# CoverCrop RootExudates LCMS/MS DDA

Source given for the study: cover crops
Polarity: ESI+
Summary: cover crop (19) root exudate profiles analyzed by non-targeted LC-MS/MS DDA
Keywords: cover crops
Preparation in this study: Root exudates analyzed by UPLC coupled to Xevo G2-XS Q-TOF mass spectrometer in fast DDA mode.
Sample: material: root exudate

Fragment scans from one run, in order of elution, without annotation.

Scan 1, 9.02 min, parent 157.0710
#Peak m/z	INTENSITY
143.0792	472
142.0892	897
142.0769	4866
141.0707	10000
129.0712	947
128.0690	760
128.0586	892
127.0578	319
115.0553	2412
91.0529	337

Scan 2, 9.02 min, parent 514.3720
#Peak m/z	INTENSITY
351.1310	7783
221.1433	2383
215.2105	2202
177.1112	3257
171.1780	5029
133.0906	6885
133.0824	5771
127.1479	3108
89.0654	2627
89.0598	10000

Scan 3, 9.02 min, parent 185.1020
#Peak m/z	INTENSITY
156.0925	1859
143.0818	1603
142.0849	5098
142.0761	10000
141.0771	4976
141.0684	7964
128.0624	7236
127.0547	2844
91.0572	1866
91.0512	1768

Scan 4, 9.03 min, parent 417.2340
#Peak m/z	INTENSITY
377.2708	10000
371.1868	9390
319.2109	9184
305.0651	9802
277.1184	7349
265.1777	9596
259.0594	9390
242.1696	8368
219.1356	7758
166.9566	8574

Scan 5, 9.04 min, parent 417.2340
#Peak m/z	INTENSITY
377.1456	10000
371.1830	8002
361.1349	6269
334.8405	5336
329.2191	8002
239.1923	7334
160.0276	8799
133.1129	7470
121.0692	9600
97.0652	5068

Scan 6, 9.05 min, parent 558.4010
#Peak m/z	INTENSITY
293.2011	1362
259.2347	1947
215.2033	1312
177.1116	3259
171.1788	2690
133.0887	10000
89.0666	1672
89.0607	4041
85.1086	1497
71.0873	1632

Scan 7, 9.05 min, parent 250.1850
#Peak m/z	INTENSITY
232.2128	1703
221.1244	10000
221.1153	5610
220.1269	1765
208.1128	3147
191.1555	1982
121.1066	2138
112.0815	2199
107.0840	2138
95.0871	1982

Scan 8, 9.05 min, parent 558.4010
#Peak m/z	INTENSITY
289.1495	764
259.2278	1741
215.2103	1735
215.2004	920
177.1196	1300
177.1101	4531
133.0874	10000
127.1474	963
117.0911	864
89.0607	3638

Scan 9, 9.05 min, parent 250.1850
#Peak m/z	INTENSITY
236.1518	3013
236.0736	3561
222.1234	3765
222.1100	4587
221.1195	10000
209.1008	3493
208.1104	5136
181.0976	3971
98.0681	3081
88.0808	3081

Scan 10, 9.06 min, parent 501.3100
#Peak m/z	INTENSITY
501.3076	2213
460.8150	839
379.1100	10000
363.3368	4048
363.3221	950
340.3024	755
297.2964	990
296.2953	9312
293.1721	1108
206.0476	8652

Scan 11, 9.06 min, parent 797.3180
#Peak m/z	INTENSITY
797.3290	10000
712.3051	270
631.3624	355
562.1087	148
539.1987	212
494.9400	138
461.2731	133
453.1897	244
343.1042	148
226.0147	159

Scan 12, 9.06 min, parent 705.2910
#Peak m/z	INTENSITY
705.3014	10000
652.4214	267
626.5228	275
583.3021	535
488.7330	542
425.2551	371
401.1344	876
383.1481	454
383.1385	275
361.1755	290

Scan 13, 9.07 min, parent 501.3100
#Peak m/z	INTENSITY
380.1271	1208
380.1079	1160
379.1091	10000
297.3018	1576
296.3169	1146
296.2978	4785
206.0603	1105
206.0496	2734
206.0393	1879
150.0363	955

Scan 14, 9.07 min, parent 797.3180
#Peak m/z	INTENSITY
797.3245	10000
778.0815	698
773.7689	607
757.2722	455
729.3188	486
715.3721	759
711.3245	531
711.2825	592
624.3657	1108
433.2061	668

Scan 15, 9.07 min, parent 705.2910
#Peak m/z	INTENSITY
705.3002	10000
665.7031	249
653.4059	268
653.3371	255
537.1160	230
497.7025	485
477.0958	236
367.1501	504
236.9513	287
207.0625	255

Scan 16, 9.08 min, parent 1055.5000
#Peak m/z	INTENSITY
1020.4485	3626
1004.6146	4176
973.8924	8021
947.0944	3076
895.7851	7142
721.6545	3076
713.2268	3076
711.3295	10000
693.3586	3626
208.0767	5384

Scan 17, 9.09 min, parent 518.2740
#Peak m/z	INTENSITY
381.2267	1926
378.2026	2487
377.1984	10000
363.1908	2959
363.1765	2144
349.2005	7188
331.1583	1664
317.1732	6768
303.1589	5601
271.1374	3528

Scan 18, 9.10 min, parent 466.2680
#Peak m/z	INTENSITY
425.1189	1240
357.1693	1394
345.1557	955
343.1156	981
325.2748	10000
284.9867	1240
251.2294	1523
231.0874	1033
219.1307	1292
134.1367	1162

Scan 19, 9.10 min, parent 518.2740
#Peak m/z	INTENSITY
381.2319	4019
377.1953	10000
350.2026	2139
349.1978	5347
317.1855	3491
317.1745	6377
303.1578	2949
299.1307	2252
289.1799	2074
271.1379	3694

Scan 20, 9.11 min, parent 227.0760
#Peak m/z	INTENSITY
171.1175	8018
166.0796	6309
165.0691	2808
158.0725	2686
143.0866	10000
141.0709	2832
129.0732	6816
129.0662	4409
128.0645	6123
91.0561	4976

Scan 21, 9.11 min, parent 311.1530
#Peak m/z	INTENSITY
283.1583	3484
265.1564	3435
251.1196	4749
233.1450	3132
194.1075	4949
193.1064	4141
191.1445	10000
173.1340	4041
165.0889	2727
149.0968	3838

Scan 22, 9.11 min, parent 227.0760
#Peak m/z	INTENSITY
171.1209	3545
171.0814	2264
166.0754	3647
165.0689	3608
158.0752	2681
143.0871	10000
142.0828	2354
129.0709	7051
128.0641	4509
91.0565	3694

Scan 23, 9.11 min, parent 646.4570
#Peak m/z	INTENSITY
646.4592	1427
429.0905	1556
259.2309	3225
215.2029	4719
177.1130	6660
171.1743	3445
133.0842	10000
117.0935	2015
89.0642	1901
89.0578	3940

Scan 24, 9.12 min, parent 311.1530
#Peak m/z	INTENSITY
271.2213	5830
223.1212	3186
209.0963	3975
193.1181	3975
191.1477	10000
156.0497	5498
149.0517	3577
145.0997	4106
135.1215	3774
91.0558	3113

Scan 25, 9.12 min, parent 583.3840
#Peak m/z	INTENSITY
522.3540	2479
498.4300	891
471.1485	716
439.2850	856
419.3154	646
336.9722	838
322.2281	891
147.0862	1467
101.0678	1362
101.0599	10000

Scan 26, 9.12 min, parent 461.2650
#Peak m/z	INTENSITY
420.2425	5070
414.3448	4384
407.2823	6303
379.1097	5206
301.1861	10000
289.7914	5070
265.1945	4246
259.2155	6162
164.0887	8083
125.0793	5342

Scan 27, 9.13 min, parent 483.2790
#Peak m/z	INTENSITY
442.2477	1904
424.2938	2243
361.1333	10000
347.0640	994
288.2090	1037
202.1277	994
177.1056	1278
141.0724	1248
140.1140	994
133.0900	1851

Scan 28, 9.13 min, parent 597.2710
#Peak m/z	INTENSITY
597.2758	5407
557.2900	998
524.3135	1107
523.2488	976
311.1523	2365
309.1322	2257
210.0974	2213
210.0857	10000
123.0469	1367
110.0451	1064

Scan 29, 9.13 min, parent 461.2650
#Peak m/z	INTENSITY
420.2506	6272
416.2861	6718
338.1545	6569
335.1558	5971
296.0294	9856
295.2126	7914
284.1999	7612
254.0796	6272
245.1437	6421
97.0719	10000

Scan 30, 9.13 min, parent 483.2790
#Peak m/z	INTENSITY
467.3594	839
443.2238	1057
425.2872	839
362.1454	995
361.1345	10000
358.1585	870
268.1935	870
253.1500	1057
215.0549	808
112.1130	901

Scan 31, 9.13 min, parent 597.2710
#Peak m/z	INTENSITY
503.3424	2220
412.1563	2467
311.1452	2850
309.1313	6347
305.1047	3824
210.0930	10000
210.0824	8620
121.1050	2775
121.0731	2467
110.0366	3146

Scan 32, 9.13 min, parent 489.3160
#Peak m/z	INTENSITY
484.7532	1971
451.2492	1811
448.3327	2574
408.1361	10000
407.1528	2333
367.1060	3903
365.0970	2938
350.1324	3420
335.7130	2173
266.1465	1811

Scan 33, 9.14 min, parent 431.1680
#Peak m/z	INTENSITY
371.1825	2514
369.2085	2148
369.1932	2484
319.0847	10000
319.0744	3341
277.1389	2582
249.1539	1886
171.0703	3232
161.0629	1795
77.0420	1646

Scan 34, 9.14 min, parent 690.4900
#Peak m/z	INTENSITY
674.4962	2751
357.1580	5923
259.2223	3452
221.1376	4128
215.2038	3181
177.1200	4775
171.1735	2759
133.0862	10000
127.1483	2330
89.0612	8276

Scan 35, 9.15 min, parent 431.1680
#Peak m/z	INTENSITY
415.1904	1712
369.2243	2575
369.2084	2431
319.0806	10000
319.0682	3729
277.1357	2157
257.0798	2687
217.1387	1745
171.0641	3043
153.0550	2220

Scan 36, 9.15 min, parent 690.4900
#Peak m/z	INTENSITY
673.4889	5106
407.1916	3206
357.1734	4334
357.1465	4807
215.2054	4363
177.1097	10000
133.0903	5302
117.0947	5402
89.0615	8391
71.0820	3028

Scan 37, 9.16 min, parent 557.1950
#Peak m/z	INTENSITY
535.8350	10000
516.2828	2933
414.2537	3260
405.2095	3042
182.1009	3260
153.0940	4237
149.0332	4673
124.0859	3804
114.1108	3042
112.1135	3369

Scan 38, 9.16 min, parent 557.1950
#Peak m/z	INTENSITY
529.2892	2682
517.2798	2536
506.3917	3407
495.3387	2247
437.2729	10000
437.2269	4421
340.1938	2247
277.1276	2174
273.0891	3117
153.1187	2320

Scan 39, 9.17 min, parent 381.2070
#Peak m/z	INTENSITY
341.2223	10000
341.0334	5322
300.2006	8711
299.1454	9033
295.1523	6611
261.1899	5322
205.1496	4678
135.0809	8066
121.0287	5645
81.0719	6289

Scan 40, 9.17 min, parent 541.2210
#Peak m/z	INTENSITY
491.7991	1068
325.1147	1637
264.0876	996
243.0600	830
227.0578	1447
226.0634	10000
226.0519	2307
139.1045	782
126.0170	1405
126.0081	2888

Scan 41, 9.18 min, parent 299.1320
#Peak m/z	INTENSITY
218.0981	5239
214.1657	5239
207.1118	4443
199.0463	5396
181.1099	6826
162.1260	4919
144.0935	8887
119.0847	7617
119.0553	8569
98.0322	10000

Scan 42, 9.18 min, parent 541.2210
#Peak m/z	INTENSITY
430.2370	842
427.1908	714
385.2241	916
227.0637	1135
226.0598	10000
207.1283	677
193.0149	732
154.0443	1172
126.0082	4321
112.1202	659

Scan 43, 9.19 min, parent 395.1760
#Peak m/z	INTENSITY
377.3602	10000
354.2144	6227
301.2563	7547
278.1158	6227
239.1850	6982
227.1441	8111
215.1485	6227
197.0424	6982
105.0363	5471
89.0651	5914

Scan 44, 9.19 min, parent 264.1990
#Peak m/z	INTENSITY
235.1435	1809
221.1237	1260
208.1154	1222
207.1063	1593
206.0980	1371
180.1363	1260
159.0799	1334
149.0259	10000
145.1066	1519
121.0357	1630

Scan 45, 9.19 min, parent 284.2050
#Peak m/z	INTENSITY
268.1309	3514
268.1199	8274
267.1900	4931
266.1907	10000
239.0855	4039
225.0708	3904
212.1471	2807
185.1221	3081
182.1025	3355
152.1592	4314

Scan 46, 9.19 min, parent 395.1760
#Peak m/z	INTENSITY
339.1458	4768
309.1751	6862
309.1632	4651
258.1597	4885
257.1493	4651
236.1625	6281
227.1408	8025
225.1753	4768
214.0863	10000
197.1155	5000

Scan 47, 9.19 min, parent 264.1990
#Peak m/z	INTENSITY
249.1520	3563
248.1385	2921
236.1544	4415
234.1365	3775
223.9809	2767
149.0275	10000
149.0189	7382
143.0522	2635
119.0890	2778
107.0920	2706

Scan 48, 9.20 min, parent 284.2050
#Peak m/z	INTENSITY
266.1918	10000
225.0725	3508
213.1542	5226
212.1413	3432
199.1429	4403
176.1620	3358
174.1379	4403
159.1191	3582
149.1312	3284
113.0286	3508

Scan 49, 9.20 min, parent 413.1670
#Peak m/z	INTENSITY
373.2728	10000
373.2492	3510
355.2504	3802
334.1878	3607
331.9975	4483
315.1792	6044
209.0821	5849
161.0010	3802
147.1229	4094
110.0311	4483

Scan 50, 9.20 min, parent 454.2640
#Peak m/z	INTENSITY
413.1997	477
411.2437	701
372.1785	711
327.1418	786
314.2829	1946
313.2766	10000
282.2812	1469
217.0801	711
207.0627	440
185.1033	440

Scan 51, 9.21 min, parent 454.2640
#Peak m/z	INTENSITY
454.2654	812
418.2641	928
351.2202	696
327.1394	1569
314.2804	1648
313.2942	635
313.2740	10000
289.1464	1096
155.0132	647
148.0851	879

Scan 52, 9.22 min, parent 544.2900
#Peak m/z	INTENSITY
544.2878	7428
526.3658	3178
485.0035	4450
474.0411	2998
466.2658	3362
363.1905	3996
357.1601	10000
321.1293	4270
297.1722	3362
175.1325	2816

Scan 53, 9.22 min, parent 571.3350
#Peak m/z	INTENSITY
545.3484	8767
489.1470	8421
431.6912	10000
346.2060	7365
331.1344	5963
315.1288	6140
293.3009	6841
269.2162	5963
135.0828	6491
112.0929	6314

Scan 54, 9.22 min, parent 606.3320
#Peak m/z	INTENSITY
606.3300	3857
557.3005	2344
466.2607	2791
465.2524	10000
437.2568	1929
434.2474	1603
433.2375	1514
405.2249	3206
401.2022	1603
345.2224	1603

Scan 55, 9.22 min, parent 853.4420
#Peak m/z	INTENSITY
853.4337	10000
813.4475	959
773.2415	3208
771.1034	1508
766.4444	1179
737.2797	1398
711.9538	959
691.4823	987
569.8922	1947
481.2150	1536

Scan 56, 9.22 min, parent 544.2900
#Peak m/z	INTENSITY
527.4397	9654
503.2864	3794
363.1765	10000
347.1938	7700
322.9481	6209
299.1682	3908
289.1388	4137
275.1103	4023
248.2026	4252
118.0684	5745

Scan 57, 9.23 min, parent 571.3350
#Peak m/z	INTENSITY
563.7659	5167
555.3934	6000
531.3278	5335
513.7741	5498
481.3465	8335
443.0556	4833
418.8893	6665
400.4798	10000
357.1503	6335
201.0624	6665

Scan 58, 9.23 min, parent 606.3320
#Peak m/z	INTENSITY
497.2952	4878
466.2608	4331
465.2604	5601
465.2429	10000
434.2282	2734
433.2271	5762
405.2221	4163
373.1928	2812
345.2180	4268
253.1243	2522

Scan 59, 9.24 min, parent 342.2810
#Peak m/z	INTENSITY
302.1740	4819
301.2286	4456
301.0852	10000
301.0721	4576
218.8470	4456
205.1280	7707
204.0470	4576
198.1306	4699
177.1351	4336
113.1003	6384

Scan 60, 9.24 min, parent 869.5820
#Peak m/z	INTENSITY
869.5798	10000
853.3033	417
830.2184	686
822.5664	404
649.4772	539
595.2250	723
570.7491	429
557.3131	417
538.6475	404
535.2167	404

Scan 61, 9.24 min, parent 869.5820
#Peak m/z	INTENSITY
869.5840	10000
788.2167	339
747.2695	959
720.3818	381
680.3069	281
631.7944	480
536.7939	902
471.1727	323
457.1517	422
452.5501	273

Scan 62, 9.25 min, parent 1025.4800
#Peak m/z	INTENSITY
959.5175	307
818.0424	1007
733.1047	332
711.4133	356
692.3059	1689
691.3085	10000
465.1986	381
201.1144	369

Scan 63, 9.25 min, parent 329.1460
#Peak m/z	INTENSITY
257.1209	882
251.1462	10000
233.1367	1168
223.1157	4429
218.1161	1013
195.1170	8071
179.0818	811
167.0899	870
157.0646	858
117.0695	811

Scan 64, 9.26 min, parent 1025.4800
#Peak m/z	INTENSITY
1017.9147	548
963.8855	362
914.7948	587
898.9985	577
835.9974	450
816.4989	362
756.2169	372
692.3117	1359
691.3062	10000
565.2709	421

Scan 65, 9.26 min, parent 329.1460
#Peak m/z	INTENSITY
252.1431	1515
251.1456	10000
233.1315	1267
223.1195	1738
223.1085	1589
195.1279	3086
195.1156	7915
193.1006	1589
181.1026	1300
180.0910	1218

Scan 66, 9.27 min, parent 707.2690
#Peak m/z	INTENSITY
707.2716	6475
698.7455	627
667.3018	849
399.2816	541
387.1969	541
374.1386	541
374.1258	1226
373.1224	10000
357.1480	664
184.0816	911

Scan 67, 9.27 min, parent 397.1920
#Peak m/z	INTENSITY
357.1473	10000

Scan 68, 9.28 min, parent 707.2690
#Peak m/z	INTENSITY
667.4112	660
666.3929	544
666.3193	596
603.0566	881
512.7982	596
485.5947	751
374.1113	660
373.1201	10000
357.1481	636
116.0734	479

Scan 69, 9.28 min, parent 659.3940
#Peak m/z	INTENSITY
643.4628	9814
627.1135	8418
488.7392	7335
475.2388	5295
440.2600	8014
437.2312	5026
437.1812	5567
207.0705	10000
207.0606	7924
133.0885	5432

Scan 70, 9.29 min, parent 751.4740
#Peak m/z	INTENSITY
751.4803	10000
687.3258	792
671.3238	303
670.3233	890
670.3041	563
669.3131	2417
586.3897	544
385.2060	322
359.1492	307
357.1557	581

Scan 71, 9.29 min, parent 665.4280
#Peak m/z	INTENSITY
665.4211	10000
636.3316	3012
556.9700	2008
550.2697	2344
550.1561	2790
543.7232	1841
512.2490	2008
435.1915	1897
368.2586	2008
331.2284	4742

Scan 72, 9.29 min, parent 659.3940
#Peak m/z	INTENSITY
586.7575	5592
585.3199	6608
584.3468	5762
577.3187	5425
517.3085	6100
504.2548	5425
245.0949	7625
221.1386	6100
207.0748	10000
131.0724	5762

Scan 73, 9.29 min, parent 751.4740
#Peak m/z	INTENSITY
751.4815	10000
711.3492	244
711.2906	289
691.3050	210
688.3239	222
687.3209	194
670.3182	732
669.3054	1339
511.1696	208
416.2099	323

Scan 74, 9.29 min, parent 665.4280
#Peak m/z	INTENSITY
647.3632	5426
630.4351	4858
624.3852	10000
619.3210	6997
589.3965	6713
586.4902	5284
473.7477	4712
411.1105	5998
395.0866	6140
177.1148	5142

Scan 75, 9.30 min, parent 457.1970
#Peak m/z	INTENSITY
394.1935	318
376.1782	10000
335.1530	3387

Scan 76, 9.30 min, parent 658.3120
#Peak m/z	INTENSITY
618.2725	3729
617.3205	10000
617.1196	6906
616.2133	4047
584.8118	4761
584.3088	4286
569.3749	2857
560.5089	2698
347.1931	3333
254.1963	4442

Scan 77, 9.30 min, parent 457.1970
#Peak m/z	INTENSITY
394.2053	553
376.1802	10000
335.1524	3629

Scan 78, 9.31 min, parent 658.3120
#Peak m/z	INTENSITY
658.3105	10000
618.3282	2376
618.2902	4800
617.3062	3616
597.2473	2429
585.3419	2823
577.3232	3445
553.2328	2260
479.2267	5142
169.0643	2429

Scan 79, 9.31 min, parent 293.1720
#Peak m/z	INTENSITY
275.1830	3369
270.0377	3467
252.2315	4525
201.0502	10000
182.1175	6643
169.1089	3947
149.0305	7517
149.0232	9723
119.0878	4236
100.0398	5005

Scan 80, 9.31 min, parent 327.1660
#Peak m/z	INTENSITY
271.1341	8926
270.1287	2180
269.1193	8511
242.0965	4624
241.0843	5122
235.1541	2913
194.1184	2120
151.0754	10000
123.0841	2184
109.0716	2595

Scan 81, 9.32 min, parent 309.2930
#Peak m/z	INTENSITY
294.2433	3416
269.2033	5490
263.1838	10000
225.1259	3293
219.1065	4024
191.0820	3659
139.0820	4634
97.0781	3536
81.0387	6341
77.0404	5000

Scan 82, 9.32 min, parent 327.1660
#Peak m/z	INTENSITY
298.1541	2517
272.1348	3096
271.1335	10000
269.1164	8252
253.1249	6055
241.0898	3843
151.0782	5864
151.0706	4988
149.0636	2151
105.0723	4150

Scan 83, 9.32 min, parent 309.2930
#Peak m/z	INTENSITY
292.2130	4391
292.1281	10000
267.2020	3784
235.1562	2703
230.1099	2500
219.1231	2904
171.0604	2500
154.0839	2771
137.9999	4729
97.0715	2568

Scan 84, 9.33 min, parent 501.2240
#Peak m/z	INTENSITY
483.3934	10000
482.3817	2965
465.3683	3101
420.1244	7145
419.1212	5570
210.0886	6368
209.0882	3684
123.0421	3803
110.0369	5978
105.0711	3504

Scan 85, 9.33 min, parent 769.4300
#Peak m/z	INTENSITY
769.4377	10000
751.3754	180
715.6407	405
688.3040	292
688.2771	209
687.2827	1293
686.3108	168
621.4351	184
570.3266	388
435.3120	172

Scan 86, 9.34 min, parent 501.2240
#Peak m/z	INTENSITY
483.3948	10000
482.3871	3821
465.3773	6807
452.2567	2249
419.1201	2106
402.1947	1642
315.1560	1642
210.0848	8996
123.0397	1893
105.0721	2641

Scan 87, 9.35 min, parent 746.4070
#Peak m/z	INTENSITY
746.4127	10000
729.5068	292
705.3521	355
705.3114	679
683.2272	332
567.3436	276
357.1387	316
223.1378	316
207.0596	663
131.0659	284

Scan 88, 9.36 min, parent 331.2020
#Peak m/z	INTENSITY
247.0838	4474
211.1547	4735
202.1703	6842
202.0881	6782
189.1056	5000
189.0510	4209
159.1225	4868
147.0676	5132
145.1034	7765
95.0477	10000

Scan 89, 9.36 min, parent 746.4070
#Peak m/z	INTENSITY
746.4110	10000
728.3477	872
707.2682	621
645.9976	774
584.3508	578
491.2300	480
411.1995	436
207.0763	796
127.0801	414
117.0948	643

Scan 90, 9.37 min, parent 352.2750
#Peak m/z	INTENSITY
249.1825	953
249.1663	787
196.1413	1036
195.1260	2052
164.0848	912
133.0859	6880
107.0698	912
89.0662	7056
89.0598	10000
85.1028	1523

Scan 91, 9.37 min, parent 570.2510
#Peak m/z	INTENSITY
554.9551	3576
497.2891	6131
497.2593	2992
496.7760	9009
496.7561	8142
496.2678	10000
496.2458	2372
435.3086	2555
375.1203	2445
166.0883	2190

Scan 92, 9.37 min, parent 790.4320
#Peak m/z	INTENSITY
750.2518	4912
738.3649	6492
561.1334	4079
367.2925	7234
360.3178	5564
253.1611	3153
217.1517	3060
175.1037	7325
117.0534	10000
117.0472	2913

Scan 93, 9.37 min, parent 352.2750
#Peak m/z	INTENSITY
311.1910	1138
198.1149	1024
195.1252	3276
151.0976	1843
133.0883	10000
125.0436	1024
113.0996	2344
89.0645	2460
89.0584	8765
87.0469	1001

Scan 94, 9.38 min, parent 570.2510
#Peak m/z	INTENSITY
539.2919	1499
496.7682	4954
496.2626	10000
453.2978	1499
423.2379	1437
289.1573	3060
282.1581	1346
175.0594	1224
89.0669	1530
87.0478	1407

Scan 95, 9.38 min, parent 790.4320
#Peak m/z	INTENSITY
749.2704	10000
705.3257	6669
702.4101	4739
680.0450	4739
566.2431	7194
557.2143	9479
306.1397	10000
251.1635	5442
117.0522	9305
89.0628	5091

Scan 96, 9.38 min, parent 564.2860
#Peak m/z	INTENSITY
532.1928	6326
507.9007	7956
482.1942	5917
442.8063	7956
441.8050	8364
261.1474	6530
239.1600	10000
236.1515	6121
207.0703	5713
179.1120	7956

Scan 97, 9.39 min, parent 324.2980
#Peak m/z	INTENSITY
283.2150	7725
208.1165	4887
195.1228	5338
137.1297	4205
122.0315	10000
100.1118	3408
91.0543	3750
83.0921	9315
72.0934	3180
71.0847	4090

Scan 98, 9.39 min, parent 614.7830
#Peak m/z	INTENSITY
609.6300	3214
599.6746	4075
574.2364	4155
541.2803	7996
540.7892	10000
540.3156	7817
540.2771	3675
530.6234	4545
425.2447	3214
133.0843	3918

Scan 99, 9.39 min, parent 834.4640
#Peak m/z	INTENSITY
834.4529	10000
812.9609	475
752.6589	936
752.2694	416
691.3242	876
606.8017	460
605.8159	713
451.2364	416
260.1870	520
248.1122	416

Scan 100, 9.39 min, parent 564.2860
#Peak m/z	INTENSITY
547.4589	2856
547.2474	3481
538.9525	3214
463.9362	2945
451.2846	2856
450.2325	2767
441.8023	10000
313.2869	3303
288.1229	2767
109.1039	3036
